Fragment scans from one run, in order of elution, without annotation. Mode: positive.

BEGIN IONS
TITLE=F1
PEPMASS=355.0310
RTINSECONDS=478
126.007 53
133.100 59
267.002 100
268.003 35
268.973 20
280.237 41
END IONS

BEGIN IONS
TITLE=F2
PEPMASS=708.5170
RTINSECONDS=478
97.107 3
103.978 5
135.091 4
259.246 4
276.267 22
277.271 8
474.390 3
495.264 41
496.254 3
519.520 5
523.401 3
530.468 4
530.494 9
531.504 3
532.523 4
536.433 3
551.331 29
552.333 22
553.331 6
553.353 6
554.341 3
596.325 3
607.393 100
608.395 55
609.401 14
610.399 3
656.614 3
663.449 88
664.453 22
664.483 10
665.465 16
669.461 12
670.469 3
674.642 8
692.657 3
693.658 7
END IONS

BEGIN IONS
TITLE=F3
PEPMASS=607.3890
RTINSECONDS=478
117.063 13
131.082 6
145.107 10
251.047 5
265.254 21
269.089 13
277.224 53
281.046 10
281.188 3
297.189 9
309.175 9
361.296 15
383.139 5
427.188 16
439.179 6
439.196 11
440.195 14
443.235 8
449.779 13
484.253 9
495.240 14
495.266 100
495.286 45
496.256 20
496.282 30
498.278 6
535.287 17
550.328 5
551.323 62
551.340 44
552.328 61
553.310 4
592.461 8
599.503 13
605.436 9
605.630 7
END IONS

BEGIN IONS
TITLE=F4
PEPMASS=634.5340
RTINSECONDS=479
95.082 2
117.068 8
123.116 4
139.115 4
151.146 3
163.157 8
165.168 11
167.142 4
175.147 17
261.211 3
261.228 5
263.231 9
273.231 4
281.057 3
313.063 4
315.269 4
337.273 100
338.267 9
339.291 6
340.303 4
373.310 4
415.408 3
507.501 3
517.430 6
525.463 7
533.419 9
543.478 4
592.393 2
593.435 6
595.455 5
599.506 36
600.492 11
600.529 6
602.519 4
617.499 5
619.533 2
END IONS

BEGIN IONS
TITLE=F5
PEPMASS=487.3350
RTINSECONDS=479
149.051 51
267.147 30
290.194 100
327.975 70
355.885 33
401.996 87
410.260 75
441.238 67
447.296 54
448.241 67
458.167 60
471.345 90
475.005 41
END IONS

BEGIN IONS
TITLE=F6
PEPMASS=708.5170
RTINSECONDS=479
247.236 3
276.269 17
294.109 3
334.155 3
368.316 8
412.298 3
456.385 3
473.354 3
474.379 3
476.995 3
495.270 32
496.259 10
496.282 3
497.289 4
530.502 7
548.503 3
551.297 11
551.337 62
552.332 28
553.325 4
607.393 100
608.392 35
609.394 6
609.413 4
610.408 3
640.495 4
663.456 66
664.415 3
664.462 49
664.538 7
665.451 12
666.450 3
669.456 4
678.500 3
692.659 6
708.520 8
END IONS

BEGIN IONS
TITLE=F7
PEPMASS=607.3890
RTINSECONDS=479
105.070 3
121.099 9
123.117 5
129.071 4
149.091 5
169.057 5
209.130 4
221.137 3
241.160 2
249.156 2
283.227 3
291.171 8
294.225 3
313.278 5
427.191 10
439.211 8
440.233 3
483.239 7
495.267 50
495.293 51
496.269 36
497.278 20
529.382 3
551.327 100
551.413 3
552.318 34
553.333 5
553.353 4
566.154 2
567.334 7
567.385 3
589.483 4
590.490 3
607.393 31
END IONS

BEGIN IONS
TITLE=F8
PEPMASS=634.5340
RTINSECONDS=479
67.049 3
109.101 4
167.135 4
175.142 6
179.185 6
189.167 5
205.157 4
207.121 3
237.075 3
245.235 4
249.180 3
263.239 8
266.116 3
297.133 8
335.261 5
337.273 100
337.297 14
338.264 5
338.288 19
339.273 3
339.287 4
345.230 3
353.264 4
362.208 4
376.248 3
443.377 4
458.308 5
487.399 3
543.489 9
593.142 3
593.500 3
595.346 3
599.499 30
600.508 13
615.501 4
617.516 6
END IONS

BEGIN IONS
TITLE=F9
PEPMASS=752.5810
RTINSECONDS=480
91.057 3
95.085 5
105.070 4
109.099 4
147.113 5
187.050 11
217.202 4
259.242 17
260.248 4
272.258 13
273.260 3
274.263 4
276.268 100
276.295 3
277.254 8
277.272 24
278.292 4
294.287 17
302.054 4
314.275 6
338.307 4
368.315 25
496.271 4
498.349 9
518.486 4
530.487 24
530.510 25
531.496 12
531.522 3
532.515 22
533.495 5
548.506 11
549.513 5
550.518 5
655.520 4
752.574 20
END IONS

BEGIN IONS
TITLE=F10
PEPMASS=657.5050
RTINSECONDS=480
119.087 1
133.084 2
159.112 2
221.138 1
276.274 2
282.267 2
282.284 7
283.273 1
300.285 5
319.227 5
320.232 2
322.272 1
324.286 1
352.267 2
355.074 1
356.354 1
361.272 1
375.249 7
395.329 1
400.333 1
406.185 1
545.420 1
557.105 1
565.460 1
591.582 2
597.473 1
620.587 2
622.764 2
638.607 12
638.652 1
639.610 8
640.611 2
640.634 2
641.616 1
655.478 5
657.507 100
END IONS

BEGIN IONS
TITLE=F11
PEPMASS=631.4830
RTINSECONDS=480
95.083 2
121.106 2
123.118 2
125.131 1
133.094 1
174.132 2
233.229 1
261.224 3
277.212 1
278.219 1
313.070 1
319.227 1
337.272 14
349.246 1
353.262 1
353.279 1
355.216 1
373.279 1
375.238 1
375.249 3
376.241 1
376.261 1
393.272 1
429.084 1
482.861 2
491.470 1
519.401 1
565.363 1
571.463 1
589.478 1
591.474 1
598.445 1
599.515 3
600.451 1
615.498 3
631.490 100
END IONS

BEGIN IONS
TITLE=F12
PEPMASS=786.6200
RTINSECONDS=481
86.094 2
105.071 5
124.089 6
124.998 5
125.091 2
184.074 100
184.096 3
185.071 6
495.267 8
526.403 2
549.691 2
551.313 3
551.336 8
551.358 3
552.320 5
607.398 14
608.383 3
625.512 4
663.452 7
665.478 2
747.459 3
END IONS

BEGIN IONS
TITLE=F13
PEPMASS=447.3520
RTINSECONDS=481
71.084 21
83.086 48
127.120 85
147.044 21
162.087 98
165.093 63
181.089 34
191.182 41
207.033 38
208.041 49
215.133 53
223.070 21
225.037 30
249.155 18
261.202 57
296.185 73
299.119 60
341.019 84
342.025 62
343.016 32
343.029 26
356.074 42
374.343 16
375.112 100
377.322 16
393.345 18
401.361 18
404.312 24
418.386 59
418.813 20
421.277 90
429.350 28
429.374 38
END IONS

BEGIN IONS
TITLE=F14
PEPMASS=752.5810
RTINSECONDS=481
121.099 6
159.085 3
170.150 4
259.235 9
259.252 6
260.244 6
260.257 3
261.253 7
265.274 3
272.262 15
275.239 3
276.267 100
277.275 30
294.278 12
302.061 6
304.267 2
338.311 3
353.227 3
368.302 3
368.318 12
369.319 3
404.206 3
471.391 3
498.345 7
500.334 4
512.479 3
530.495 72
531.497 29
532.508 19
533.502 11
548.494 10
548.515 21
614.519 3
669.460 3
712.414 6
752.580 21
END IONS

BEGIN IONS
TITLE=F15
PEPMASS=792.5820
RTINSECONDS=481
86.094 68
131.163 80
307.152 100
337.181 47
377.325 65
419.072 53
602.464 59
648.476 47
674.270 96
723.911 47
754.475 51
754.582 47
END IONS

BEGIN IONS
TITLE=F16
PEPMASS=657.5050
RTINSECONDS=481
81.075 1
133.101 1
145.100 1
150.134 1
161.139 1
163.045 1
264.267 1
282.279 4
283.279 2
300.292 2
309.256 1
319.223 2
340.291 1
376.263 1
377.255 2
384.387 1
458.130 1
459.273 1
459.292 1
558.378 1
582.453 1
590.593 1
591.607 1
611.493 1
616.963 1
617.451 1
620.592 3
620.619 1
638.600 14
638.636 1
638.778 1
639.585 1
639.624 3
640.608 1
655.483 6
657.507 100
END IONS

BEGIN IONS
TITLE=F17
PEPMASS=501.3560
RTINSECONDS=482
159.122 13
160.068 36
188.079 14
223.151 46
227.036 40
237.147 32
265.165 56
276.264 77
281.053 17
281.072 29
311.084 23
389.222 46
389.243 59
408.353 22
428.147 37
461.343 100
462.321 44
483.363 21
END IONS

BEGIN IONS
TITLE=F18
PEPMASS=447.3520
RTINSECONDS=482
69.072 13
135.076 53
135.108 26
153.090 30
155.007 100
165.094 56
173.010 45
192.103 34
207.031 13
209.028 19
223.058 61
232.160 40
269.977 23
296.951 74
326.966 25
341.013 15
343.010 66
345.024 16
401.333 48
401.385 35
406.146 28
409.089 21
418.166 39
420.318 59
429.370 40
432.259 42
432.381 27
END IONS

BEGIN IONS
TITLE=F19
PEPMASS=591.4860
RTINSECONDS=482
86.106 5
109.103 8
121.103 6
129.073 5
138.134 5
148.128 8
149.129 6
186.136 5
199.168 6
233.227 9
239.164 5
253.157 8
261.202 5
261.222 25
262.224 5
281.053 8
293.249 5
313.273 100
314.139 9
314.275 11
317.248 9
326.958 6
335.259 26
336.267 7
337.277 5
341.020 10
400.982 14
526.507 5
553.340 6
561.428 7
573.491 29
574.470 5
574.698 7
575.495 5
589.404 8
591.494 14
END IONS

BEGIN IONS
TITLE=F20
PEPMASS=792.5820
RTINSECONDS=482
168.067 42
182.040 39
189.164 39
211.148 43
279.221 57
285.241 52
400.978 83
460.322 47
482.325 55
537.281 44
549.429 48
552.331 55
573.424 51
601.848 43
619.543 37
694.518 50
760.421 100
761.514 39
762.571 40
762.614 63
773.572 36
790.535 92
END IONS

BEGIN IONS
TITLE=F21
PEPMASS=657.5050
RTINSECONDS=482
89.063 1
107.047 1
117.096 1
253.193 1
264.266 2
282.280 5
283.283 1
301.286 1
306.241 1
319.211 1
319.227 1
320.219 1
352.186 1
375.253 4
375.269 1
376.256 4
376.277 1
377.246 1
379.467 1
459.289 1
602.586 2
604.590 1
613.490 1
617.394 1
617.511 1
620.581 2
620.609 4
621.600 1
638.602 18
638.630 5
639.617 8
640.519 1
640.607 1
655.466 1
655.493 1
657.505 100
END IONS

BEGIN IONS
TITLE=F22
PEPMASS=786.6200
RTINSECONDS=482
124.089 2
166.066 2
184.074 100
185.078 3
317.215 2
551.331 4
END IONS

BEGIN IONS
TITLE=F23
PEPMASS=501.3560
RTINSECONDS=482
121.096 11
135.106 13
135.127 13
147.067 7
160.082 22
221.092 8
235.150 5
236.149 5
238.160 7
248.109 8
281.053 100
285.018 9
325.966 5
326.962 26
341.016 4
400.993 12
415.008 11
415.039 13
444.298 28
460.950 25
461.344 9
463.962 7
485.383 10
489.057 6
END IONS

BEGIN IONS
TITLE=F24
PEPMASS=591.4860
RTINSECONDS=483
93.071 46
95.083 32
135.119 38
136.055 20
157.069 18
159.118 13
187.113 31
225.132 13
233.224 43
239.138 15
243.212 21
253.164 17
254.078 13
262.231 42
281.183 23
282.188 14
303.251 27
313.279 100
331.272 16
335.250 19
356.054 19
363.804 15
365.176 17
365.293 18
400.976 17
413.349 16
487.329 17
488.313 13
495.276 15
507.290 13
546.432 18
553.430 31
559.390 29
572.541 15
573.497 46
591.489 46
END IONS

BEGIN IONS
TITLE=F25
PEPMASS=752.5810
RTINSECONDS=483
127.037 11
139.046 17
147.114 14
149.125 33
167.064 22
187.065 8
259.240 19
260.245 10
276.267 100
277.268 15
278.254 8
286.134 16
294.280 22
302.060 14
368.316 9
388.146 10
388.173 11
418.187 51
443.220 9
498.329 12
518.513 9
519.482 12
530.481 12
530.502 61
531.497 23
532.507 23
533.505 20
548.492 27
553.338 17
599.513 16
690.476 8
692.538 11
694.497 10
721.492 13
722.448 12
735.578 12
END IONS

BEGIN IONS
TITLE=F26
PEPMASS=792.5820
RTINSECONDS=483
130.159 45
235.096 19
254.213 100
294.227 40
297.955 43
313.216 51
337.253 25
365.275 53
371.208 31
377.316 25
385.133 35
407.254 23
414.084 51
437.347 33
493.403 43
506.295 45
534.488 35
589.428 33
603.562 29
604.527 40
651.484 30
674.320 32
683.497 65
690.616 85
707.445 32
732.590 41
746.513 24
750.482 39
753.475 18
754.520 91
757.605 32
758.361 49
760.550 57
762.641 23
775.504 15
END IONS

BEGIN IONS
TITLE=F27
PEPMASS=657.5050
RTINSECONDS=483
109.097 1
209.083 1
247.247 2
252.270 1
252.288 1
264.266 3
264.279 1
282.280 12
283.275 3
284.299 2
300.290 3
319.218 2
375.249 2
376.253 3
377.267 2
382.374 1
398.360 2
441.078 2
443.241 3
575.511 2
583.375 2
602.588 2
603.598 2
610.406 2
620.567 2
620.596 10
621.587 10
622.024 2
623.617 1
638.613 30
639.607 16
639.643 3
640.616 3
641.634 1
655.490 3
657.504 100
END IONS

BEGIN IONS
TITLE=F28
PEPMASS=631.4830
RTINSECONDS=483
107.084 24
117.067 43
121.065 25
133.089 23
135.122 39
163.152 100
171.103 48
233.227 46
262.240 36
276.270 56
278.274 24
293.214 26
294.276 23
313.277 39
319.229 48
320.242 25
334.180 25
337.258 79
337.279 79
339.295 26
353.254 68
355.294 22
373.353 23
375.246 28
377.270 45
408.433 22
535.409 26
589.467 47
590.234 59
591.380 23
598.565 34
599.504 82
613.491 23
613.515 61
615.496 48
616.495 91
END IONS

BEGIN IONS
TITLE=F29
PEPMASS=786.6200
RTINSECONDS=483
86.097 8
124.085 2
125.001 6
184.073 100
185.075 6
786.625 5
END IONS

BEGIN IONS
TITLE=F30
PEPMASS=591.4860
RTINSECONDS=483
89.064 33
111.038 29
131.049 33
133.082 29
147.076 24
149.130 40
153.133 44
207.028 41
232.221 54
242.207 23
261.216 33
262.221 37
264.249 33
311.198 34
317.246 27
342.009 42
363.190 43
377.318 24
378.208 30
400.970 24
429.240 36
459.291 37
459.310 24
460.274 46
460.290 32
468.290 23
487.333 100
530.314 24
533.447 25
551.401 35
553.410 39
575.110 27
575.487 28
577.433 34
589.550 24
591.479 48
END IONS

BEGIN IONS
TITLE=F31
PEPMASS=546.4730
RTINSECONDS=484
69.072 3
79.054 3
95.088 5
105.070 3
123.121 3
133.102 4
147.119 5
161.135 3
217.193 5
235.204 3
247.243 4
252.232 60
253.234 16
254.235 3
259.242 22
260.247 6
276.269 100
277.271 25
278.267 4
294.280 9
318.277 4
330.278 4
331.285 3
348.287 32
349.293 5
366.300 7
374.307 3
482.470 20
483.476 9
498.469 17
499.480 3
510.466 46
511.468 20
528.477 70
529.481 20
530.493 4
END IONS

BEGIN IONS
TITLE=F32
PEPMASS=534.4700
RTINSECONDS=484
83.087 4
105.070 5
145.062 3
147.118 4
149.129 6
149.146 3
155.068 3
189.161 2
198.091 6
213.102 4
245.227 4
246.231 3
247.253 4
258.242 17
259.241 21
260.239 3
262.225 5
262.253 40
263.264 9
264.264 4
265.245 2
272.255 3
276.269 100
277.275 42
277.298 3
294.275 13
295.286 2
324.291 6
336.290 5
338.304 3
354.301 14
368.324 3
504.479 7
516.477 29
517.480 12
518.467 2
END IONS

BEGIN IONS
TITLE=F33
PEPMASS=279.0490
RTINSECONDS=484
143.089 10
147.119 19
173.096 29
197.097 17
201.047 100
202.052 16
207.116 9
263.181 20
END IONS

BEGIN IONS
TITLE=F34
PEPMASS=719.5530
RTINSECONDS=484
73.047 1
163.150 1
219.063 1
223.077 1
247.210 1
252.174 1
281.044 1
293.015 1
314.144 1
343.016 1
356.072 1
357.064 1
367.310 1
377.298 1
381.249 2
381.269 2
385.124 2
401.271 1
430.103 1
458.355 1
523.452 1
566.449 1
577.522 1
652.146 1
659.511 5
659.531 2
660.532 1
677.481 2
678.478 1
678.603 1
680.455 4
681.525 1
719.544 100
END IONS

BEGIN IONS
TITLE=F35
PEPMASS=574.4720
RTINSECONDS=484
73.052 1
81.066 4
106.079 1
109.103 2
171.117 3
179.156 1
194.111 3
205.186 2
213.162 1
226.165 2
250.177 3
262.225 6
263.258 1
279.235 1
281.055 1
291.213 4
292.192 1
313.272 1
317.248 1
320.259 3
341.012 1
343.200 1
355.062 1
390.343 1
415.050 2
419.171 3
450.299 1
453.787 1
456.221 3
496.458 2
504.502 2
514.454 1
524.359 2
536.399 3
555.326 2
574.479 100
END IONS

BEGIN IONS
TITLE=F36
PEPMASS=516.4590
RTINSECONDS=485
94.069 4
105.072 8
120.087 7
122.103 4
133.104 6
135.119 5
140.158 5
149.052 4
149.129 4
161.099 4
193.089 3
235.153 3
245.221 5
245.232 7
250.170 5
258.242 4
259.241 37
262.254 32
263.247 5
264.263 6
276.269 100
277.268 9
277.280 7
318.274 6
325.993 4
359.020 7
373.333 8
392.199 7
434.405 4
453.376 3
456.168 5
463.358 5
475.002 8
498.459 11
499.453 6
499.475 11
END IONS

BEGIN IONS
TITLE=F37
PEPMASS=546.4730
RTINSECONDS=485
81.070 2
95.086 3
105.069 4
119.086 3
133.103 4
147.118 5
161.135 3
217.197 3
235.200 4
247.241 3
252.233 68
253.236 15
259.241 22
260.245 5
274.260 2
276.270 100
277.269 22
278.270 3
294.280 14
295.283 4
318.280 6
330.275 4
348.290 26
349.294 8
350.297 2
366.308 5
482.472 16
483.475 8
498.466 24
499.473 7
510.467 46
511.470 22
512.475 4
528.478 60
529.482 24
530.484 5
END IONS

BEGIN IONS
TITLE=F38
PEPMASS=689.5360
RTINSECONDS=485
165.165 1
353.264 2
409.289 2
689.532 100
END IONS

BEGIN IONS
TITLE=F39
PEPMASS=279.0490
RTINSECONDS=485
173.094 18
201.048 100
213.172 10
263.173 13
END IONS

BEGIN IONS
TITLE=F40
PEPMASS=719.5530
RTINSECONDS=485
162.056 1
184.075 1
215.140 1
225.056 1
243.203 1
251.172 1
277.039 1
283.058 1
285.186 1
311.103 1
323.053 2
343.012 2
354.115 1
355.393 2
356.068 1
357.066 2
360.085 1
377.319 1
381.267 4
429.068 1
438.312 1
442.237 1
538.309 2
576.284 1
596.107 1
659.488 1
659.517 2
660.537 2
661.528 1
677.486 2
678.472 3
678.588 1
679.472 1
702.540 1
703.591 1
719.544 100
END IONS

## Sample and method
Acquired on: Xevo TQ MS
Run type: pooled QC
Data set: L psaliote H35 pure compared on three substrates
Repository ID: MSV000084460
